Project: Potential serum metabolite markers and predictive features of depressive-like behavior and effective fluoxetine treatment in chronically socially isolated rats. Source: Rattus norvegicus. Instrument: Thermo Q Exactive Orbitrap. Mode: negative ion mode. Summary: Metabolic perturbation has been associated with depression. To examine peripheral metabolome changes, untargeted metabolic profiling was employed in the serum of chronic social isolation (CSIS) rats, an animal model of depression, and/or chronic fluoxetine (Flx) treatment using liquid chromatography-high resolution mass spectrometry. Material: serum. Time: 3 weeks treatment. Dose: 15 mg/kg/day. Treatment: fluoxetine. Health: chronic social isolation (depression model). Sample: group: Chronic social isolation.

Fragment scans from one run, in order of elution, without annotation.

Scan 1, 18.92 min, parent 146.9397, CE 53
S, >33%: 61.9883
M, 8-33%: 87.9262
W, <8%: 89.0254 102.9502 85.0490

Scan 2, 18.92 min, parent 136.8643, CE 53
S, >33%: 93.0355 136.8643
M, 8-33%: 81.9143 109.1317

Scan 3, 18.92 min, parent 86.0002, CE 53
S, >33%: 86.0002 83.2782 69.8584 55.8108
M, 8-33%: 56.1033

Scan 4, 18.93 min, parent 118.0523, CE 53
S, >33%: 74.0249 72.0094 63.9906 58.9489

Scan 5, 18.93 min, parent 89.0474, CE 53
S, >33%: 71.0139 87.0094

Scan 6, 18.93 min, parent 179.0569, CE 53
S, >33%: 57.9755 149.5500 70.3555 65.2197 66.0529 53.6102 51.4684

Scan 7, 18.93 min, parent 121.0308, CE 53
S, >33%: 121.0304
M, 8-33%: 91.9735 84.9215 50.9410

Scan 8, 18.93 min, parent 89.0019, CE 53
S, >33%: 71.0139 87.0094
M, 8-33%: 72.9933

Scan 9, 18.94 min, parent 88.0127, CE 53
S, >33%: 69.9769 59.3498 55.8384

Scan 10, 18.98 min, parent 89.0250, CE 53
S, >33%: 89.0250
W, <8%: 71.0140 87.0094

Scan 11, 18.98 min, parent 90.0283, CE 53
S, >33%: 90.0284
W, <8%: 88.0120 87.0950 82.6055 61.5861 79.2385 61.4526

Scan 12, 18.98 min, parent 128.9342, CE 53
S, >33%: 84.9437 88.2680
M, 8-33%: 93.6964 66.7177 51.5244
